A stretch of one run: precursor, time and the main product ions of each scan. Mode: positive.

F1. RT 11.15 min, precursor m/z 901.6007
157.1212 4
200.1216 2
417.2509 3
475.2858 3
533.3310 2
591.3741 3
601.5162 4
603.5270 2
649.4120 2
707.4595 2
765.4852 2
878.5801 2
879.1082 2
882.5842 2
899.1354 4
899.6240 3
901.5977 100

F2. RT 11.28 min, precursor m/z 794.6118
793.4908 12
794.5048 5
794.6102 100

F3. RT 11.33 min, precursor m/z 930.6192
157.1176 2
200.1196 2
475.2846 3
533.3301 4
575.4974 3
577.5185 6
578.5213 4
591.3723 3
599.5163 2
603.5352 6
604.5321 3
707.4524 3
765.5114 2
928.1389 3
930.6189 100

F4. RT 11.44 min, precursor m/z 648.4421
337.1088 4
380.2469 4
467.3046 4
648.4412 100

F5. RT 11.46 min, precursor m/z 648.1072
467.3076 4
505.3330 3
621.4219 4
648.1052 100

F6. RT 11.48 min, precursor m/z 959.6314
99.0796 3
200.1195 3
229.1405 4
475.2868 4
533.3262 4
603.5361 7
604.5438 3
679.4537 3
707.4606 4
959.6425 100

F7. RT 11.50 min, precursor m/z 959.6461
99.0799 3
157.1245 3
475.2946 3
505.3405 3
603.5394 3
707.4537 3
823.5425 3
957.1543 4
959.6410 100

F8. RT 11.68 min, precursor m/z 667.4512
666.7663 27
667.1060 21
667.4043 61
667.4511 84
667.7859 100

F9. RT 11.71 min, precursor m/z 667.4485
665.5369 4
667.4529 100

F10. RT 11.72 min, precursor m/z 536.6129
281.2917 6
282.2786 25
299.3038 12
536.6111 100

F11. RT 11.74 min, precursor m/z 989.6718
87.0438 6
475.2845 4
707.4376 4
986.6898 5
989.6790 100

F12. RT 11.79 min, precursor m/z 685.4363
685.3069 2
685.4359 100

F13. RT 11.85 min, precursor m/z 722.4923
439.2009 10
440.2098 2
495.2659 56
496.2715 15
497.2690 4
551.3276 75
552.2371 1
552.3322 30
553.3401 4
607.3904 68
608.3967 34
609.4055 5
610.4018 2
663.3492 2
663.4539 50
664.4547 24
665.4657 5
685.3237 3
685.4352 100
686.4365 28
687.4515 2

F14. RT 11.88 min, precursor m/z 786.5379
123.0904 11
124.0870 100
125.0832 22
127.0876 5
184.0755 5
495.2625 11
496.2694 6
551.3318 20
552.3308 11
607.3859 27
608.3905 9
663.4591 27
664.4553 14

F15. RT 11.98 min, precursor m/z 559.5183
559.3950 3
559.5171 100

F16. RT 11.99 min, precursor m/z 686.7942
685.4341 25
686.1199 35
686.4417 32
686.7995 79
687.1357 100

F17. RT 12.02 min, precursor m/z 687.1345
685.4327 13
687.1354 100

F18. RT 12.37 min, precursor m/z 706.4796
705.4691 11
705.8097 5
706.1481 100
706.4857 95
706.7125 6
706.8182 70

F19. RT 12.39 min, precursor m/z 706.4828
705.4380 5
705.4874 7
706.1465 76
706.4854 100
706.8206 41

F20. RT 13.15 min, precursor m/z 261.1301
91.0587 5
121.9675 11
135.0922 8
147.0858 7
149.1196 10
159.0775 5
161.0950 7
177.0112 5
178.1589 100
179.1159 6
179.1617 15
261.1297 17

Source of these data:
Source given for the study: food metagenome
Instrument: maXis
Study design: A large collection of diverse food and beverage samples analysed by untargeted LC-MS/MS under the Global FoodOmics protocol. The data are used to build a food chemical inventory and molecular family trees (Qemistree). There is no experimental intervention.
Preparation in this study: Food samples extracted following Global FoodOmics protocol; analysed by untargeted LC-MS/MS on a maXis qTOF instrument; injection volume and dilution vary.
Material: uncooked quinoa
Study: GFOP - subsets - Qemistree
